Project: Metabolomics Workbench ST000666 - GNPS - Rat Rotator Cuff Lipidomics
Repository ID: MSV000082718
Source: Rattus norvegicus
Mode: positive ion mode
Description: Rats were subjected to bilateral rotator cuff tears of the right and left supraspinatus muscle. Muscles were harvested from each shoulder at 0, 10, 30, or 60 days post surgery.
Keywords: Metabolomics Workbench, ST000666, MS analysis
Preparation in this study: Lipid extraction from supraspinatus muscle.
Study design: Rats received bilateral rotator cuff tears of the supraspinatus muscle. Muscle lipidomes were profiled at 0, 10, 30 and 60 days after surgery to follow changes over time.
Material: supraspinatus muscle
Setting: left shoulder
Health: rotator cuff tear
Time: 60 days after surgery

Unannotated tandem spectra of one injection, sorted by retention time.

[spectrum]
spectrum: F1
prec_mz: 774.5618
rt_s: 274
Ion m/z,RA
184.0729,0.25
615.4966,0.04
633.5084,0.10
756.5377,0.96
774.5544,1.00

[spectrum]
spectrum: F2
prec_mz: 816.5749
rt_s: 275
Ion m/z,RA
184.0731,0.12
633.5095,0.01
756.5443,0.06
774.5511,0.11
798.5546,0.02
813.9921,0.01
816.5751,1.00

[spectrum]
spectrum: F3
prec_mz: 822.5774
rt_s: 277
Ion m/z,RA
184.0729,0.27
639.4962,0.03
663.4922,0.02
681.5087,0.07
763.4879,0.03
772.5474,1.00
804.5510,0.15

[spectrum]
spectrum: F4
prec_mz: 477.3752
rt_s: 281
Ion m/z,RA
59.0632,1.00
195.0316,0.13
266.1307,0.06
376.1860,0.07
394.2346,0.08
394.2898,0.07
399.3335,0.09
408.9901,0.08
416.9867,0.08
417.3653,0.08
427.3315,0.08
436.3089,0.27
442.3225,0.08
467.2467,0.08

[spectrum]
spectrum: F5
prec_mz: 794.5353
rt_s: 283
Ion m/z,RA
184.0726,0.05
338.2764,0.01
457.2323,0.02
458.2368,0.02
576.4409,0.01
594.4473,0.11
609.3578,0.01
609.4383,0.01
609.5623,0.04
611.4620,0.10
653.4838,0.01
735.4554,0.15
776.4996,0.01
794.5255,1.00

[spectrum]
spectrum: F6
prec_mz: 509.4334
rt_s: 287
Ion m/z,RA
59.0636,0.12
165.0892,0.09
191.1057,0.07
203.1062,0.16
231.1375,0.06
269.0039,0.06
427.0195,0.06
427.3575,0.77
445.0208,0.27
445.3668,0.46
448.9916,0.19
487.0328,0.06
487.3758,1.00
509.4310,0.44

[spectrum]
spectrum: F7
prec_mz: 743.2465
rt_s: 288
Ion m/z,RA
427.3585,0.42
445.0281,0.13
445.3667,0.21
445.3842,0.18
448.9922,0.67
487.3765,0.75
509.2096,0.12
509.2975,0.90
509.3660,0.16
509.4292,1.00
509.4698,0.24
602.4855,0.15
682.9626,0.16
743.2408,0.65

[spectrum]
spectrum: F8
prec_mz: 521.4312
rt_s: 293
Ion m/z,RA
59.0631,0.31
195.0344,0.06
373.3483,0.06
375.3231,0.14
379.3616,0.07
391.3531,0.10
407.3488,0.27
417.3357,0.09
421.3655,0.09
435.3455,0.40
449.3624,0.12
495.3612,0.11
512.3948,0.41
521.4275,1.00

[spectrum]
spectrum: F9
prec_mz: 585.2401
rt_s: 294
Ion m/z,RA
195.0043,0.01
195.0349,0.28
196.0397,0.02
211.2071,0.11
340.0018,0.02
371.0541,0.01
371.2342,0.01
373.0607,0.06
458.8958,0.02
524.9749,0.10
542.9988,0.01
568.2089,0.03
583.3923,0.01
585.2375,1.00

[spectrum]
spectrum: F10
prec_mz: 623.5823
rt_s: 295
Ion m/z,RA
59.0636,0.12
195.0348,0.04
210.1854,0.03
286.2480,0.24
337.2710,0.02
339.2863,0.02
371.0550,0.03
524.9779,0.03
542.9845,0.02
547.5182,0.16
585.2386,0.32
585.3438,0.02
585.4838,0.04
623.5800,1.00

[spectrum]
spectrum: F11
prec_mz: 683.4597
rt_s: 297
Ion m/z,RA
59.0632,0.05
165.0925,0.03
289.2909,0.07
307.3002,0.11
375.2888,0.02
385.3446,0.05
399.3648,0.03
403.3583,0.05
417.3725,0.14
427.3578,0.06
445.2807,0.02
445.3678,1.00
494.3918,0.02
683.4630,0.46

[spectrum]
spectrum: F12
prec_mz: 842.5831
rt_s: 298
Ion m/z,RA
184.0732,0.18
445.3659,0.01
611.5009,0.01
683.3455,0.01
683.4627,0.03
683.5604,0.01
702.4691,0.01
752.5214,0.19
752.6275,0.01
824.5789,0.08
842.5870,1.00

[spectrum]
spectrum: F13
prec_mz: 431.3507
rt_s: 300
Ion m/z,RA
116.9676,0.03
167.0695,0.05
195.0351,0.69
237.0823,1.00
431.3517,0.36

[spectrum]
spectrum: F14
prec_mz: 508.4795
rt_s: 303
Ion m/z,RA
59.0634,0.03
428.3877,0.14
445.0171,0.03
446.3727,0.14
467.3390,0.02
485.0864,0.02
485.3608,1.00
508.4809,0.12

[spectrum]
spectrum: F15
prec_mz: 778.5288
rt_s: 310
Ion m/z,RA
184.0729,0.28
623.5004,0.04
728.5230,0.11
752.5202,0.47
778.5367,1.00

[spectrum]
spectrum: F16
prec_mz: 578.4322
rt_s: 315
Ion m/z,RA
59.0634,0.24
369.3492,0.18
369.3832,0.02
489.0321,0.01
549.3446,0.04
549.4282,0.02
549.4853,0.59
578.4304,1.00

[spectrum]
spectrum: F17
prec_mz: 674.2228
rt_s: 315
Ion m/z,RA
369.3500,0.04
505.0632,0.02
549.4832,0.14
557.1698,0.06
578.4316,0.47
594.3718,0.03
594.4240,0.09
614.1764,0.07
614.1943,0.05
616.1733,1.00
674.2252,0.21

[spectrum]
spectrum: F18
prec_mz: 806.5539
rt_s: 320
Ion m/z,RA
184.0732,0.21
207.9969,0.02
575.4991,0.13
593.4536,0.06
623.5037,0.04
665.5131,0.04
717.4470,0.05
723.5433,0.05
760.5143,0.08
760.5788,0.04
776.5699,0.87
788.5214,0.02
806.5621,1.00

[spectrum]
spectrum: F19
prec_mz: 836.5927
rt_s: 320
Ion m/z,RA
184.0727,0.11
575.5054,0.03
623.4962,0.03
650.5157,0.03
651.5278,0.27
665.5109,0.05
747.4534,0.03
760.5066,0.03
776.5623,0.27
778.5375,0.21
806.5598,1.00

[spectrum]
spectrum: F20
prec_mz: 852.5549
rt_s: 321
Ion m/z,RA
184.0731,0.14
575.5002,0.09
616.1747,0.03
650.5208,0.05
651.5297,0.30
776.5249,0.03
776.5679,0.05
778.5392,0.23
806.5586,0.34
834.5988,0.04
836.5417,0.34
836.6019,0.07
836.6456,0.03
852.5497,1.00

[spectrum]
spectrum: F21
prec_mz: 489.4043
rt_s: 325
Ion m/z,RA
59.0636,0.26
167.0685,0.01
331.3362,0.02
349.3458,0.03
366.3729,0.23
429.3722,0.01
431.3497,0.06
487.8633,0.01
489.4036,1.00

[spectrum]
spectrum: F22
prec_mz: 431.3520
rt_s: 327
Ion m/z,RA
137.0962,0.07
149.0947,0.17
163.1108,0.21
165.0901,0.91
166.0935,0.29
167.0698,0.15
167.0953,0.13
177.0896,0.18
191.1060,0.19
195.0350,0.34
205.1216,0.15
219.1363,0.07
237.0822,0.56
429.3712,1.00

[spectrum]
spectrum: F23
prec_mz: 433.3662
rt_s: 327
Ion m/z,RA
163.1461,0.03
165.0907,0.05
166.0935,0.07
167.0685,0.03
167.0987,0.02
195.0359,0.11
237.0812,0.10
289.2869,0.03
307.3026,0.04
411.3583,0.02
413.3542,0.02
429.3756,0.12
431.3776,1.00
433.3672,0.24

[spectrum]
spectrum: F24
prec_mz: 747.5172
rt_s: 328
Ion m/z,RA
184.0725,1.00
395.3202,0.12
575.4948,0.38
575.5379,0.04
601.4743,0.08
601.4958,0.09
689.5286,0.04
689.5670,0.61
704.5180,0.75
704.5597,0.14
742.4974,0.17
742.5386,0.97
747.5060,0.08

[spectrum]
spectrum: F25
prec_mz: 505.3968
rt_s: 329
Ion m/z,RA
59.0627,0.79
149.0241,1.00
167.0335,0.12
195.0345,0.27
253.0831,0.16
289.1808,0.33
307.1868,0.08
387.3663,0.14
429.3703,0.72
445.9592,0.09
447.3471,0.77
447.3807,0.81
447.4483,0.07
487.3618,0.07

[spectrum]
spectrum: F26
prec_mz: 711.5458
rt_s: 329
Ion m/z,RA
195.0352,0.03
237.0795,0.02
289.1810,0.03
339.2900,0.08
341.3094,0.04
447.3420,0.05
447.3722,0.11
505.3915,0.07
528.4745,0.12
625.4598,0.05
625.5157,1.00
652.4658,0.23
711.5364,1.00

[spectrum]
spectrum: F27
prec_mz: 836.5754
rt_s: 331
Ion m/z,RA
184.0723,0.07
643.4694,0.18
645.4893,0.03
651.5324,0.51
767.4603,0.15
778.5365,0.25
780.5499,0.03
786.5111,0.03
808.5848,0.12
826.5345,1.00

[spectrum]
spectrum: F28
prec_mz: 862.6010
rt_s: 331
Ion m/z,RA
184.0723,0.14
651.5303,0.24
778.5352,0.09
804.5524,1.00
826.5379,0.10
836.5445,0.23
862.6049,0.24

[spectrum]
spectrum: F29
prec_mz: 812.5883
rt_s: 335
Ion m/z,RA
184.0729,0.28
618.1802,0.06
627.5325,0.21
671.5038,0.03
730.5366,0.28
754.5376,1.00

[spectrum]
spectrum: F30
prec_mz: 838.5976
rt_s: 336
Ion m/z,RA
184.0725,0.17
578.5214,0.09
618.1810,0.03
627.5323,0.07
653.5430,0.04
753.5237,0.03
754.5373,0.27
780.5535,1.00
812.5591,0.17
838.5986,0.31

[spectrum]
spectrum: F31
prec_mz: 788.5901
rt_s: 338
Ion m/z,RA
184.0731,0.20
603.5268,0.03
621.4857,0.03
647.5016,0.16
730.5375,1.00
762.5076,0.03
783.5670,0.38
788.5862,0.27

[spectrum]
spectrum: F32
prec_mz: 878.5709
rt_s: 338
Ion m/z,RA
184.0730,0.16
339.2881,0.01
601.5143,0.01
695.4896,0.02
730.5354,0.03
788.5396,0.01
792.5508,0.48
819.4856,0.02
878.5640,1.00

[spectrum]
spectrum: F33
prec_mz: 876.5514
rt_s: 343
Ion m/z,RA
184.0735,0.19
577.5164,0.04
693.4833,0.03
817.4731,0.02
854.5668,1.00
876.5445,0.21

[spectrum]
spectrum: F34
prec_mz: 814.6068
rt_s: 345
Ion m/z,RA
184.0730,0.14
730.5358,0.04
756.5513,1.00
802.5422,0.06
802.5909,0.03
814.6015,0.18

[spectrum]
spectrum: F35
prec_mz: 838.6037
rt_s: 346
Ion m/z,RA
184.0731,0.06
651.5337,0.26
652.5370,0.23
653.5391,1.00
780.5524,0.50

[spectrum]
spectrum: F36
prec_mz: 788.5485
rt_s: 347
Ion m/z,RA
184.0731,0.30
185.0764,0.05
186.0782,0.02
603.5333,0.42
647.5007,0.37
730.5333,0.05
757.5612,0.04
758.5593,1.00
788.5411,0.98

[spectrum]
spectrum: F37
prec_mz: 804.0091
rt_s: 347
Ion m/z,RA
184.0730,0.19
603.5330,0.72
620.4705,0.08
647.5016,0.73
730.5414,0.07
744.4684,0.07
757.5566,0.04
758.5570,0.51
788.5400,1.00
788.6258,0.13

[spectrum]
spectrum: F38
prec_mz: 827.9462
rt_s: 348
Ion m/z,RA
184.0726,0.21
603.5350,0.43
619.4642,0.04
620.4740,0.14
647.5023,0.44
743.4573,0.03
744.4630,0.11
758.5611,0.35
769.5520,0.03
788.5428,0.87
788.6271,0.04
803.5385,1.00
804.5436,0.08
809.5956,0.07

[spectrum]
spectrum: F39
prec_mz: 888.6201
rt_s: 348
Ion m/z,RA
184.0730,0.11
341.3043,0.07
342.3082,0.05
627.5323,0.19
628.5364,1.00
647.5009,0.02
669.4879,0.03
788.5389,0.03
793.4761,0.03
803.5431,0.03
827.5983,0.04
830.5677,0.89
852.5510,0.18

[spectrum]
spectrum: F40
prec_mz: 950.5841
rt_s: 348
Ion m/z,RA
184.0725,0.18
341.3063,0.04
342.3055,0.02
627.5331,0.07
628.5339,0.38
651.5309,0.27
756.5519,1.00
830.5677,0.34
888.5759,0.07
888.6196,0.03
911.5624,0.13
928.5433,0.10
950.5834,0.24

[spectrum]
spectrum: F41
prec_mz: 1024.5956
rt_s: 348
Ion m/z,RA
184.0741,0.20
627.5380,0.05
628.5403,0.14
651.5370,0.14
756.5515,1.00
830.5685,0.76
852.5539,0.02
888.5749,0.06
911.5598,0.06
928.5270,0.05
950.5820,0.20
1024.6056,0.11

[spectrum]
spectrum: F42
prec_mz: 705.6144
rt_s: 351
Ion m/z,RA
184.0738,1.00
185.0766,0.37
186.0781,0.16
385.3482,0.10
687.5668,0.05
703.3488,0.05

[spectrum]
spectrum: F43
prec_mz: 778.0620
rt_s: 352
Ion m/z,RA
184.0732,0.35
703.5747,0.23
756.5483,1.00
761.5517,0.04
761.5833,0.12

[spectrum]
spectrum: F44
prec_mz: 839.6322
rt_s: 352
Ion m/z,RA
184.0735,0.22
652.5357,0.03
653.5399,0.04
654.5461,0.17
698.5196,0.06
780.5506,0.06
781.5535,0.16
830.5666,1.00

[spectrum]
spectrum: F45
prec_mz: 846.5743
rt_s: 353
Ion m/z,RA
184.0718,0.07
647.4962,0.12
652.5355,0.05
653.5413,0.11
654.5451,0.47
698.5197,0.15
780.5453,0.05
780.5690,0.03
781.5533,0.34
788.5192,0.13
830.5638,1.00
839.5474,0.39
846.5706,0.19

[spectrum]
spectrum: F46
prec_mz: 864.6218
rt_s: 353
Ion m/z,RA
184.0734,0.15
604.5364,0.02
651.5310,0.09
806.5677,1.00
850.5559,0.07
864.6182,0.18

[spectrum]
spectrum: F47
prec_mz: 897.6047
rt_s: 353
Ion m/z,RA
184.0733,0.13
604.5392,0.03
703.5714,0.07
806.5657,1.00
864.6171,0.15

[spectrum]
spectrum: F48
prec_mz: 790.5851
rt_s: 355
Ion m/z,RA
184.0740,0.07
185.0764,0.02
603.5338,0.06
604.5370,0.10
605.5407,0.38
647.5015,0.09
648.5056,0.19
649.5092,1.00
785.5782,0.44

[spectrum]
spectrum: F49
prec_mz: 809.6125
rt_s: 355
Ion m/z,RA
184.0739,0.46
185.0763,0.14
186.0782,0.10
603.5335,0.05
604.5397,0.07
605.5405,0.37
647.5020,0.08
648.5073,0.16
649.5089,1.00
785.5773,0.05
790.5334,0.58
807.0177,0.03

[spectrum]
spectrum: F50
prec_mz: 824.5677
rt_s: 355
Ion m/z,RA
184.0737,0.19
185.0766,0.05
186.0792,0.04
616.1790,0.08
649.5079,0.07
652.5311,0.05
669.4868,0.09
767.4670,0.04
808.5786,0.05
809.5754,0.94
810.2025,0.07
810.5123,0.30
810.5803,1.00
824.5720,0.39

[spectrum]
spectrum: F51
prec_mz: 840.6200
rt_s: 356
Ion m/z,RA
184.0742,0.11
654.5522,0.03
655.5566,0.13
782.5679,1.00
828.5511,0.07

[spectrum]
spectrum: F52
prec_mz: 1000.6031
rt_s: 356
Ion m/z,RA
184.0737,0.28
654.5577,0.03
655.5573,0.17
782.5681,1.00
806.5675,0.38
840.5961,0.12
1000.5975,0.13

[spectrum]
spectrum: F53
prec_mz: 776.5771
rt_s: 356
Ion m/z,RA
184.0735,0.27
185.0771,0.04
718.5419,0.05
745.5526,0.04
746.5565,1.00
776.5764,0.39

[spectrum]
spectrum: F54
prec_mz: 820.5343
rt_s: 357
Ion m/z,RA
184.0735,0.19
385.2702,0.02
603.5351,0.02
647.5019,0.04
760.5778,0.03
761.4509,0.06
788.5219,0.03
818.5666,1.00

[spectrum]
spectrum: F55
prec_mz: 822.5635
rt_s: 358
Ion m/z,RA
184.0730,0.06
337.2729,0.03
385.2732,0.02
623.5021,0.52
627.5407,0.03
761.4463,0.06
763.4581,0.02
764.5217,0.58
818.5665,0.37
819.5786,0.02
820.5475,0.79
822.5723,1.00

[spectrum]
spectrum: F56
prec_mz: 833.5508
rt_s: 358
Ion m/z,RA
184.0738,1.00
185.0766,0.13
830.9533,0.06

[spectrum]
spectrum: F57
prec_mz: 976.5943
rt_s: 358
Ion m/z,RA
184.0734,0.25
782.5675,1.00
833.5873,0.66
976.5971,0.26

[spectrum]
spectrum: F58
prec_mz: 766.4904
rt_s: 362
Ion m/z,RA
184.0732,0.13
337.2742,0.12
338.2794,0.02
339.2886,0.04
623.5037,1.00
624.5073,0.11
625.5091,0.52
764.5278,0.28

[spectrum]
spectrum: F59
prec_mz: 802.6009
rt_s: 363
Ion m/z,RA
184.0735,0.44
744.5494,0.12
794.5682,1.00

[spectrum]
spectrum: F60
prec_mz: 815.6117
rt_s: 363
Ion m/z,RA
184.0734,1.00
185.0764,0.09
550.3312,0.04
628.5374,0.03
629.5455,0.21
630.5505,0.18
673.5147,0.35
674.5198,0.41
756.5517,0.11
757.5534,0.16
794.5690,0.04
806.5692,0.04
807.5687,0.03
813.0022,0.03

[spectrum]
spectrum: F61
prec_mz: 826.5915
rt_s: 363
Ion m/z,RA
184.0734,0.23
627.5330,0.08
630.5504,0.06
641.5510,0.03
673.5194,0.03
674.5206,0.14
757.5597,0.04
768.5533,0.04
814.5745,0.19
815.5762,1.00
826.5928,0.38

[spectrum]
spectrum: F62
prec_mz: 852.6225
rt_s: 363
Ion m/z,RA
184.0728,0.21
627.5289,0.15
630.5583,0.04
641.5537,0.11
653.5433,0.10
654.5593,0.03
667.5578,0.05
674.5229,0.11
756.5596,0.03
768.5558,0.07
794.5665,0.46
814.5773,0.16
815.5762,1.00
826.5893,0.69

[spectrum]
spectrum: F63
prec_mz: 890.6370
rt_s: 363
Ion m/z,RA
184.0734,0.26
627.5339,0.10
629.5526,0.18
630.5549,1.00
653.5544,0.19
667.5557,0.14
768.5496,0.08
794.5700,0.73
814.5671,0.11
815.5711,0.68
826.5915,0.50
832.5847,0.78
852.5980,0.33
890.6316,0.16

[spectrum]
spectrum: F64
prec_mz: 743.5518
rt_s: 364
Ion m/z,RA
184.0738,0.34
600.5059,0.10
601.5104,0.09
602.5117,0.38
705.5896,1.00

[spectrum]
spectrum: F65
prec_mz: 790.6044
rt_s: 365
Ion m/z,RA
184.0735,0.03
649.5167,1.00
732.5524,0.14

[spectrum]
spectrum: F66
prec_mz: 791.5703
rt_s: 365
Ion m/z,RA
184.0735,0.04
649.5181,0.31
650.5209,1.00
732.5502,0.03
733.5557,0.15

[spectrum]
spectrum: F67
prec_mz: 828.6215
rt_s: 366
Ion m/z,RA
146.9821,0.03
184.0731,0.03
623.5002,0.10
645.4841,0.94
649.5176,0.06
650.5212,0.65
733.5576,0.06
769.4755,1.00
770.5670,0.09
791.5426,0.39
825.9269,0.03

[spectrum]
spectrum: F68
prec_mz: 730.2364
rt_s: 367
Ion m/z,RA
184.0732,0.77
185.0766,0.02
629.5469,0.03
699.5752,0.02
717.5883,1.00

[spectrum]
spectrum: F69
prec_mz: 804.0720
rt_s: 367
Ion m/z,RA
184.0731,0.70
185.0750,0.06
618.5541,0.06
712.5722,0.02
717.5872,0.97
729.5856,0.50
730.5055,0.02
730.5417,0.16
730.5927,1.00
745.5571,0.04
783.5727,0.09
784.5516,0.02

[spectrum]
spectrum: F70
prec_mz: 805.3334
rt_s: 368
Ion m/z,RA
146.9821,0.06
184.0732,0.50
618.5519,0.21
621.4830,0.15
622.4911,0.32
717.5891,1.00
729.5865,0.40
730.5388,0.21
730.5914,0.90
745.4659,0.07
745.4860,0.08
746.4820,0.54
782.5673,0.09
803.5744,0.52

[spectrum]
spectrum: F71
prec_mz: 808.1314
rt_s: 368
Ion m/z,RA
184.0734,1.00
185.0759,0.13
805.0158,0.03
806.5688,0.05

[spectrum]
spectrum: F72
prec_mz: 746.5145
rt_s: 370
Ion m/z,RA
184.0724,0.19
185.0762,0.04
361.2707,0.13
362.2451,0.13
364.2578,0.09
383.2563,0.21
385.2740,0.20
579.5305,0.34
581.4870,0.06
605.4917,0.08
721.5645,0.03
722.5059,0.24
722.5547,0.71
746.5096,1.00

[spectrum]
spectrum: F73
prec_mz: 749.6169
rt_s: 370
Ion m/z,RA
184.0727,0.38
361.2697,0.06
362.2452,0.11
364.2600,0.07
383.2592,0.21
385.2726,0.23
579.5331,0.18
581.4942,0.06
605.4850,0.11
722.4696,0.02
722.5503,0.46
746.5107,1.00
749.6140,0.62

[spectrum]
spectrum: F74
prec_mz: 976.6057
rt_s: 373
Ion m/z,RA
184.0731,1.00
185.0758,0.22
497.3450,0.02
759.5718,0.39
782.5682,0.97
976.5952,0.20

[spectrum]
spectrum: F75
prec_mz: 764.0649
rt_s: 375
Ion m/z,RA
184.0726,0.03
623.5009,1.00

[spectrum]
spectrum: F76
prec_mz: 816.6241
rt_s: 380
Ion m/z,RA
184.0727,0.26
185.0761,0.02
631.5602,0.04
758.5674,1.00
810.5891,0.04
811.5941,0.60

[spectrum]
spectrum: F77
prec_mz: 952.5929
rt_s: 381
Ion m/z,RA
184.0723,0.20
758.5665,0.73
858.5978,1.00
952.5932,0.14

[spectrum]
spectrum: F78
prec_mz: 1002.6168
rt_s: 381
Ion m/z,RA
184.0725,0.20
758.5652,0.79
808.5813,1.00
858.5927,0.42
952.5909,0.13
1002.6140,0.20

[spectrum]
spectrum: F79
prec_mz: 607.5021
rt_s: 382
Ion m/z,RA
313.2733,0.03
599.4998,0.44
605.5495,1.00

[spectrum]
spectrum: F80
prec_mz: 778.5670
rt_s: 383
Ion m/z,RA
184.0740,0.25
185.0764,0.04
359.2565,0.15
361.2734,0.13
385.2763,0.02
388.2613,0.07
390.2767,0.09
606.5536,0.08
607.5093,0.10
637.5156,0.19
746.5726,0.06
747.5728,0.03
748.5595,1.00
778.5671,0.55

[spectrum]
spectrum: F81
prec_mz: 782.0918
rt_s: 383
Ion m/z,RA
184.0736,1.00
359.2578,0.06
361.2750,0.05
388.2617,0.03
390.2785,0.05
593.5433,0.02
606.5534,0.12
607.5124,0.06
623.5048,0.05
637.5181,0.32
746.5690,0.06
748.5503,0.87
778.4673,0.04
778.5663,0.84

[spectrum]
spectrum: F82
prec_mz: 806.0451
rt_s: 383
Ion m/z,RA
184.0743,0.20
606.5506,0.03
637.5182,0.06
747.5657,0.05
748.5309,0.09
748.5750,0.07
778.5623,0.13
781.5645,0.06
782.5694,1.00

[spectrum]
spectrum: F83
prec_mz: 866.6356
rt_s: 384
Ion m/z,RA
184.0736,0.18
655.5641,1.00
681.5800,0.05
782.5626,0.23
808.5829,0.76
820.5819,0.36
840.5685,0.44
866.6285,0.16

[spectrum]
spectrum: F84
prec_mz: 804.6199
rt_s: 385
Ion m/z,RA
184.0742,0.19
605.5469,0.30
621.4868,0.08
625.5176,0.08
649.5177,0.06
652.5303,0.03
653.5402,0.21
745.4794,0.08
746.5690,0.46
761.4473,0.06
790.5724,0.04
793.5864,0.05
794.5809,1.00

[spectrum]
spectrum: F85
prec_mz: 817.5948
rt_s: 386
Ion m/z,RA
184.0743,0.17
185.0772,0.02
605.5526,0.01
621.4827,0.01
631.5667,0.01
632.5678,0.07
675.5326,0.02
676.5370,0.20
746.5712,0.04
758.5684,0.02
759.5729,0.21
794.5795,0.02
804.5509,0.12
817.5899,1.00

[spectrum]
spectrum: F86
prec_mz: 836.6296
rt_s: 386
Ion m/z,RA
184.0742,1.00
185.0772,0.23
186.0784,0.07
632.5695,0.06
651.5334,0.16
676.5360,0.19
759.5712,0.12
817.5916,0.73
833.9556,0.04

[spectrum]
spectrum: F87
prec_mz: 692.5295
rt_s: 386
Ion m/z,RA
184.0724,0.32
265.2502,0.03
577.5198,1.00
675.4951,0.02

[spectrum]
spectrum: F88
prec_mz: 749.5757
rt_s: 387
Ion m/z,RA
184.0736,1.00
360.2615,0.02
361.2740,0.02
362.2761,0.03
364.2600,0.15
365.2639,0.11
385.2727,0.27
386.2768,0.36
388.2619,0.02
389.2639,0.02
608.5092,0.15
713.5981,0.04
731.5181,0.03
731.6055,0.28

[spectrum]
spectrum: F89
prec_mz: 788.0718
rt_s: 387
Ion m/z,RA
184.0731,0.67
185.0762,0.24
186.0774,0.16
387.2908,0.06
388.2609,0.03
633.5194,0.03
772.5816,0.32
773.5907,0.04
774.5891,1.00
785.1060,0.03

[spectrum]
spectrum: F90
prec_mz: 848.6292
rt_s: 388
Ion m/z,RA
184.0733,0.30
790.5720,0.34
834.5983,1.00

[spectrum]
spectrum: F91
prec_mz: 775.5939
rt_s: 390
Ion m/z,RA
184.0719,0.18
185.0751,0.06
186.0769,0.04
361.2686,0.02
362.2776,0.02
387.2859,0.02
388.2902,0.05
415.2808,0.01
623.5009,0.02
634.5249,0.04
734.5677,0.57
763.6042,0.01
764.5244,0.02
775.5897,1.00
